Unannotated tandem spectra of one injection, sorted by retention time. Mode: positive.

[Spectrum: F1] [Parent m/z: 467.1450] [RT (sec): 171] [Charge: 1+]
mz:97.029 int:8
mz:127.039 int:5
mz:132.044 int:21
mz:146.060 int:44
mz:174.055 int:100
mz:175.058 int:8
mz:300.087 int:5

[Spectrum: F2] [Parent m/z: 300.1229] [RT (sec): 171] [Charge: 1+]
mz:215.057 int:8
mz:216.065 int:4
mz:228.065 int:11
mz:254.043 int:1
mz:257.067 int:1
mz:285.062 int:22
mz:286.065 int:2
mz:300.122 int:100

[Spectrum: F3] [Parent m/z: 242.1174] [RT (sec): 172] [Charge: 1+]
mz:58.066 int:11
mz:105.034 int:100
mz:121.065 int:74
mz:208.883 int:22
mz:236.878 int:9

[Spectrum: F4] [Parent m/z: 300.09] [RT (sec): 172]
mz:215.057 int:43
mz:216.064 int:15
mz:228.065 int:57
mz:229.069 int:8
mz:239.057 int:12
mz:239.093 int:7
mz:254.043 int:3
mz:256.058 int:6
mz:257.066 int:7
mz:285.062 int:79
mz:286.064 int:7
mz:300.086 int:100

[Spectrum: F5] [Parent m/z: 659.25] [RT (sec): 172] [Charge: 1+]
mz:175.039 int:12
mz:207.065 int:34
mz:208.068 int:7
mz:218.081 int:23
mz:219.084 int:5
mz:272.127 int:100
mz:273.131 int:28
mz:290.138 int:22
mz:291.142 int:7

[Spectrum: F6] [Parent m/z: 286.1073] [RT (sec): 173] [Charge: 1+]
mz:225.077 int:5
mz:228.065 int:7
mz:253.073 int:39
mz:256.060 int:97
mz:257.063 int:9
mz:271.083 int:100
mz:272.086 int:12
mz:286.107 int:69

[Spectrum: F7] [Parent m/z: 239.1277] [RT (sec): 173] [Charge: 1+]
mz:67.055 int:22
mz:69.070 int:8
mz:81.070 int:25
mz:83.049 int:10
mz:85.029 int:100
mz:93.070 int:11
mz:95.086 int:46
mz:97.065 int:34
mz:107.086 int:35
mz:109.065 int:13
mz:109.101 int:13
mz:111.044 int:13
mz:113.096 int:18
mz:119.086 int:8
mz:121.065 int:26
mz:125.096 int:94
mz:133.101 int:9
mz:135.080 int:12
mz:137.096 int:50
mz:139.075 int:33
mz:153.091 int:21
mz:155.106 int:9
mz:161.096 int:25
mz:163.076 int:19
mz:166.086 int:26
mz:179.106 int:39
mz:203.106 int:13
mz:221.117 int:17

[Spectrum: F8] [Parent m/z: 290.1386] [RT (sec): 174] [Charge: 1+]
mz:164.070 int:5
mz:206.081 int:8
mz:218.081 int:59
mz:219.084 int:5
mz:272.128 int:100
mz:273.131 int:13
mz:290.138 int:32

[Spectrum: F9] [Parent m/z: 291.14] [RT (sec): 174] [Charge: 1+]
mz:164.070 int:7
mz:206.081 int:9
mz:218.081 int:68
mz:219.084 int:20
mz:230.081 int:5
mz:257.104 int:5
mz:272.128 int:100
mz:273.131 int:45
mz:291.141 int:15

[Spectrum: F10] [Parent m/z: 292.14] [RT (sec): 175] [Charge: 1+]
mz:207.085 int:6
mz:218.081 int:17
mz:219.085 int:49
mz:220.087 int:9
mz:258.108 int:4
mz:273.131 int:100
mz:274.134 int:23
mz:292.144 int:9

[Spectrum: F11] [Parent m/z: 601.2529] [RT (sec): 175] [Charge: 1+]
mz:240.063 int:28
mz:312.121 int:100
mz:313.124 int:10

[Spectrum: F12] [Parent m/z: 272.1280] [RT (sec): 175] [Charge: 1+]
mz:81.071 int:1
mz:109.065 int:3
mz:135.044 int:2
mz:138.091 int:1
mz:153.055 int:2
mz:164.071 int:2
mz:176.071 int:3
mz:190.086 int:1
mz:192.066 int:4
mz:197.096 int:1
mz:201.115 int:1
mz:202.087 int:2
mz:211.099 int:1
mz:214.086 int:1
mz:215.059 int:1
mz:218.082 int:4
mz:226.123 int:1
mz:229.110 int:1
mz:230.082 int:11
mz:230.117 int:4
mz:231.085 int:1
mz:239.094 int:2
mz:242.081 int:5
mz:244.134 int:4
mz:254.118 int:7
mz:257.105 int:15
mz:258.109 int:2
mz:272.128 int:100

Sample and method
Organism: Euphorbiaceae
MS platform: Q-Exactive Plus
Preparation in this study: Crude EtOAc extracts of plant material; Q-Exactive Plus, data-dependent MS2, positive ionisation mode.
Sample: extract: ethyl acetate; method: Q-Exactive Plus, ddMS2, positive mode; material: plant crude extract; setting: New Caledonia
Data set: New Caledonian Euphorbiaceae part1
MassIVE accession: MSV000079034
